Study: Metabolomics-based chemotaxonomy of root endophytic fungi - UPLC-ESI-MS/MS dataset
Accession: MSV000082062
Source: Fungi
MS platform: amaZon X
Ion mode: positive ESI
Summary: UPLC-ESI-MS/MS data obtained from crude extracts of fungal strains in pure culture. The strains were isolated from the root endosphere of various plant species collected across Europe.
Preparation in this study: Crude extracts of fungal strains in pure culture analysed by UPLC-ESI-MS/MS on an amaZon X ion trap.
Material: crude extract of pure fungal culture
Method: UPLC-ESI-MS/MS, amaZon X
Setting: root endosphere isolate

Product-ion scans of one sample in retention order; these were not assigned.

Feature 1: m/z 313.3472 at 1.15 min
123.1359 <72%>
149.1480 <38%>
163.0970 <40%>
214.0159 <47%>
219.1716 <37%>
227.1713 <66%>
228.1178 <43%>
243.0725 <65%>
267.0105 <42%>
268.1727 <44%>
276.9982 <54%>
279.0403 <34%>
295.1581 <100%>
297.2402 <92%>

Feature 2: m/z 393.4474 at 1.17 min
267.1367 <23%>
268.1040 <100%>
269.1181 <34%>
281.0501 <13%>
295.1302 <11%>
305.2304 <14%>
333.2064 <13%>
335.1514 <52%>
352.2328 <14%>
372.0414 <16%>
374.0403 <16%>
375.3230 <18%>
376.3304 <32%>
377.1620 <65%>

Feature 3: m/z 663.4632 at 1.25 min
286.8969 <10%>
334.1069 <12%>
495.2483 <21%>
496.2512 <22%>
549.2209 <10%>
550.3063 <8%>
551.3092 <90%>
552.2471 <41%>
566.3228 <10%>
607.3392 <100%>
608.4007 <14%>
634.1815 <10%>
640.0220 <9%>
643.7779 <8%>

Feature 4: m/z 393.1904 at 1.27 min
148.9687 <44%>
167.1023 <16%>
251.0163 <17%>
253.1060 <12%>
265.1731 <19%>
267.1302 <17%>
268.1559 <100%>
269.2051 <23%>
279.1284 <12%>
335.1268 <25%>
375.1922 <19%>
376.1485 <14%>
377.0515 <26%>
389.1820 <21%>

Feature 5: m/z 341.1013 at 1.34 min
191.1919 <80%>
239.9592 <97%>
241.0840 <52%>
247.3081 <56%>
279.1924 <74%>
285.1616 <79%>
298.7833 <72%>
304.3003 <93%>
310.0356 <44%>
311.0402 <100%>
321.2693 <74%>
321.8058 <57%>
322.3120 <44%>
324.3008 <57%>

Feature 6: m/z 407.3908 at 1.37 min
125.0489 <67%>
133.0250 <100%>
168.9412 <50%>
221.0864 <23%>
257.0878 <29%>
275.0660 <67%>
283.2018 <17%>
301.0748 <46%>
334.0887 <28%>
344.9652 <32%>
363.1848 <51%>
389.1329 <22%>
390.2196 <71%>
391.2891 <39%>

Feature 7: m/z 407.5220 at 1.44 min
133.0811 <100%>
169.0523 <51%>
213.0172 <96%>
221.1044 <67%>
234.9908 <68%>
257.0033 <80%>
257.9877 <57%>
275.0540 <86%>
300.9936 <87%>
318.9509 <58%>
334.0856 <51%>
363.1222 <60%>
383.6805 <66%>
389.1631 <60%>

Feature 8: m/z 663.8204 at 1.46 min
335.0657 <10%>
338.1881 <10%>
477.0271 <7%>
495.2267 <50%>
496.2427 <8%>
549.3295 <9%>
551.3207 <95%>
552.0851 <24%>
552.3038 <42%>
569.1469 <8%>
607.2535 <100%>
607.4575 <20%>
608.2482 <24%>
608.4359 <13%>

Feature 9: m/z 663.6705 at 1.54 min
334.1102 <15%>
495.1756 <27%>
496.2047 <22%>
550.0842 <8%>
551.2724 <89%>
552.2832 <45%>
579.1108 <10%>
607.3073 <100%>
608.3362 <36%>
626.7408 <13%>
628.9012 <8%>
639.6470 <11%>
643.6949 <10%>
645.0189 <12%>

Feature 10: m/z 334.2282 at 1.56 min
197.9073 <30%>
243.8761 <21%>
273.9538 <28%>
275.0871 <23%>
289.0864 <28%>
303.0941 <24%>
313.1447 <25%>
314.2047 <69%>
315.0300 <40%>
315.2208 <100%>
320.9214 <19%>
322.8656 <20%>
327.1131 <26%>
328.0358 <41%>

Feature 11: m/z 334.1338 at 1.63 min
174.9278 <16%>
235.9532 <33%>
236.9097 <27%>
275.2031 <40%>
299.9602 <17%>
303.0580 <24%>
305.0057 <23%>
309.8084 <17%>
313.9957 <26%>
314.2979 <100%>
315.2774 <75%>
315.9910 <22%>
317.0353 <17%>
328.1162 <27%>

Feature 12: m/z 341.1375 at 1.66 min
107.1156 <34%>
109.1186 <26%>
135.1460 <34%>
229.0080 <56%>
265.2222 <45%>
279.1621 <36%>
280.0670 <33%>
281.1294 <28%>
296.9910 <48%>
305.1468 <30%>
321.2351 <68%>
322.0182 <56%>
322.2106 <100%>
323.1337 <43%>
